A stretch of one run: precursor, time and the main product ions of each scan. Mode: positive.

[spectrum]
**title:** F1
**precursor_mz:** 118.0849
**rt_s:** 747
{94.945, 11.8}
{104.940, 8.1}
{118.086, 100.0}

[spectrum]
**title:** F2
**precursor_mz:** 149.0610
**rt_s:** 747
{105.033, 18.1}
{106.036, 0.9}
{130.005, 1.2}
{131.994, 1.0}
{135.106, 1.9}
{149.059, 100.0}

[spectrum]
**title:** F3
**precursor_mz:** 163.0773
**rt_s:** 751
{74.952, 6.6}
{91.053, 7.2}
{94.956, 6.1}
{105.033, 50.1}
{117.981, 5.8}
{119.010, 6.6}
{137.013, 6.9}
{139.981, 13.0}
{141.000, 6.3}
{163.076, 100.0}

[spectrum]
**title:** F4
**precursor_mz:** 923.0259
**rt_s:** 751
{229.922, 10.2}
{247.934, 21.0}
{250.906, 10.4}
{319.935, 8.5}
{321.929, 13.5}
{341.931, 7.1}
{431.942, 6.7}
{545.955, 9.5}
{565.971, 14.3}
{677.980, 41.1}
{789.931, 7.3}
{789.990, 61.3}
{790.995, 11.7}
{923.012, 100.0}

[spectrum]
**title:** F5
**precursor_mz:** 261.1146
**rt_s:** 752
{118.914, 52.6}
{126.026, 78.9}
{139.007, 50.0}
{168.916, 63.1}
{198.992, 68.4}
{200.944, 50.0}
{205.071, 76.3}
{219.900, 57.9}
{220.021, 73.7}
{220.045, 100.0}
{225.121, 52.6}
{238.970, 78.9}
{246.903, 71.1}

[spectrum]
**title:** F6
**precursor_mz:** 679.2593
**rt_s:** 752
{83.023, 3.8}
{197.022, 5.4}
{337.104, 26.5}
{338.110, 13.2}
{365.135, 100.0}
{366.112, 6.8}
{366.142, 5.1}
{367.136, 7.5}
{416.669, 5.2}
{517.258, 4.9}
{555.426, 2.8}
{557.238, 3.5}
{579.146, 3.2}
{626.564, 2.9}

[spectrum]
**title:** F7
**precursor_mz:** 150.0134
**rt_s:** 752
{78.042, 9.1}
{84.957, 6.3}
{95.085, 7.5}
{99.005, 10.3}
{104.010, 7.9}
{105.033, 100.0}
{122.016, 14.6}
{134.094, 18.6}
{135.104, 13.0}
{138.987, 8.7}

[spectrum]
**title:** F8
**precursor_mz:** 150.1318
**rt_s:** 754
{76.097, 4.7}
{86.996, 6.1}
{89.062, 5.3}
{105.033, 38.5}
{106.034, 4.9}
{106.048, 5.1}
{109.081, 3.3}
{132.000, 4.3}
{134.096, 4.7}
{135.103, 3.9}
{144.985, 4.1}
{150.129, 100.0}

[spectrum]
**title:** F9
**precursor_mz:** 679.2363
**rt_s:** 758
{115.036, 3.2}
{337.106, 55.1}
{338.111, 13.2}
{361.017, 3.3}
{364.995, 3.8}
{365.036, 3.2}
{365.135, 100.0}
{366.135, 26.2}
{464.171, 4.9}
{472.568, 4.9}
{478.827, 3.3}
{574.449, 3.3}
{596.769, 4.5}
{607.658, 3.5}

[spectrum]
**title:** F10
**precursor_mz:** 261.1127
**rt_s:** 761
{97.030, 66.7}
{111.077, 48.9}
{143.104, 44.5}
{154.128, 55.6}
{167.065, 44.5}
{195.989, 51.1}
{197.009, 100.0}
{203.054, 46.7}
{215.056, 44.5}
{219.100, 42.2}
{232.067, 62.2}
{233.081, 51.1}
{237.925, 44.5}
{254.952, 37.8}

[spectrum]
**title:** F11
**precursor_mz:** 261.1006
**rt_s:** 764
{105.023, 64.9}
{143.997, 67.6}
{145.967, 48.7}
{178.994, 43.3}
{218.960, 54.1}
{223.049, 54.1}
{255.930, 100.0}

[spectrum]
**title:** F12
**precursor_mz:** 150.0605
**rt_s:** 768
{90.905, 15.1}
{99.004, 14.4}
{105.030, 64.1}
{106.036, 23.0}
{122.020, 15.1}
{132.001, 48.2}
{133.087, 30.2}
{135.101, 37.4}
{136.952, 16.6}
{150.062, 100.0}

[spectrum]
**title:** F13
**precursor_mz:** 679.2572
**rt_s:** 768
{164.077, 4.6}
{215.027, 5.1}
{243.101, 8.6}
{291.930, 7.0}
{337.105, 62.4}
{338.110, 6.7}
{365.136, 100.0}
{366.144, 42.1}
{367.143, 6.5}
{419.232, 5.6}
{429.782, 4.0}
{443.117, 5.1}
{467.018, 5.1}
{643.236, 4.0}

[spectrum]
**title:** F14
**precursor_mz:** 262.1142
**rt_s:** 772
{115.049, 22.0}
{149.099, 22.0}
{150.060, 37.4}
{196.919, 33.0}
{206.907, 19.8}
{220.982, 24.2}
{238.928, 28.6}
{262.114, 100.0}

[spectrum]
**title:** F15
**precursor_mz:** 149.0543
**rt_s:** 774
{105.034, 100.0}
{125.961, 8.0}
{131.999, 12.0}
{135.103, 21.9}

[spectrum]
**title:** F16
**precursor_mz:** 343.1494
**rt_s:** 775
{105.034, 16.2}
{106.037, 3.5}
{163.044, 3.8}
{163.075, 100.0}
{164.075, 11.6}
{207.003, 3.2}
{216.069, 2.7}
{267.023, 3.9}
{276.874, 3.8}
{292.875, 3.5}
{329.374, 2.8}
{334.803, 4.4}
{340.988, 3.0}
{341.096, 2.7}

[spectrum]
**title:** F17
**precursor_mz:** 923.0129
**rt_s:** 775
{247.931, 24.4}
{250.912, 11.4}
{319.934, 16.7}
{321.925, 17.9}
{341.932, 14.2}
{433.944, 11.1}
{453.951, 15.1}
{545.951, 9.8}
{565.961, 19.8}
{675.981, 14.3}
{677.974, 55.9}
{789.995, 74.6}
{790.988, 27.7}
{923.012, 100.0}

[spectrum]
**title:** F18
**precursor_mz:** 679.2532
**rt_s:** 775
{235.051, 5.7}
{285.031, 4.6}
{337.105, 37.9}
{338.108, 12.5}
{365.136, 100.0}
{366.143, 12.0}
{385.136, 4.0}
{549.654, 5.2}
{566.933, 4.7}
{593.362, 4.7}
{607.530, 4.7}
{623.946, 5.2}
{627.400, 9.1}
{637.541, 4.4}

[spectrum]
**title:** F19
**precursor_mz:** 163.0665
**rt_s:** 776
{105.034, 100.0}
{117.977, 16.4}
{143.955, 7.6}

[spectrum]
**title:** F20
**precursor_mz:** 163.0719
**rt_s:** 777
{91.057, 10.4}
{105.034, 51.6}
{106.040, 6.2}
{116.972, 4.9}
{128.023, 8.6}
{135.086, 5.2}
{139.107, 4.7}
{139.983, 7.4}
{141.957, 7.2}
{163.075, 100.0}

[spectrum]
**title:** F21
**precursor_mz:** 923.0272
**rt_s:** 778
{245.936, 15.3}
{247.931, 48.0}
{248.916, 16.3}
{319.936, 20.1}
{321.929, 34.1}
{433.946, 15.8}
{453.946, 23.9}
{545.955, 21.1}
{565.963, 36.1}
{657.962, 11.6}
{677.979, 63.6}
{678.971, 14.4}
{789.993, 100.0}
{790.994, 24.8}

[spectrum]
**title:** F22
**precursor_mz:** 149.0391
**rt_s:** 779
{96.052, 10.2}
{105.033, 100.0}
{116.996, 5.9}
{124.970, 5.9}
{131.965, 7.1}
{138.043, 8.3}

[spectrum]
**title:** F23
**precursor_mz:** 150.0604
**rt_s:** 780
{99.000, 10.5}
{105.033, 100.0}
{106.036, 16.4}
{122.020, 7.0}
{132.004, 7.7}
{135.105, 24.8}
{146.031, 8.7}
{150.061, 92.0}

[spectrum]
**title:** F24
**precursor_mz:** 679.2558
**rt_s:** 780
{105.033, 3.6}
{212.967, 3.6}
{336.348, 3.7}
{337.104, 47.1}
{365.136, 100.0}
{366.143, 10.5}
{367.138, 7.2}
{372.997, 4.1}
{398.831, 4.2}
{434.083, 3.6}
{494.699, 4.4}
{516.820, 4.9}
{542.660, 4.9}
{566.431, 6.5}

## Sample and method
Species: Homo sapiens
Mass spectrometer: maXis
Preparation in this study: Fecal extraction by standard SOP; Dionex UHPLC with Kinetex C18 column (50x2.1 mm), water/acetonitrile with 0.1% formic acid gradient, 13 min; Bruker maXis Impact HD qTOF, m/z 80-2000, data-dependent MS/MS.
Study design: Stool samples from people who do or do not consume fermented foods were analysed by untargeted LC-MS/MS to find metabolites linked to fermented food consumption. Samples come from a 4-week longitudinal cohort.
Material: feces
Data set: Danone fermentation study
Tags: fecal, fermentation, fermented foods
Repository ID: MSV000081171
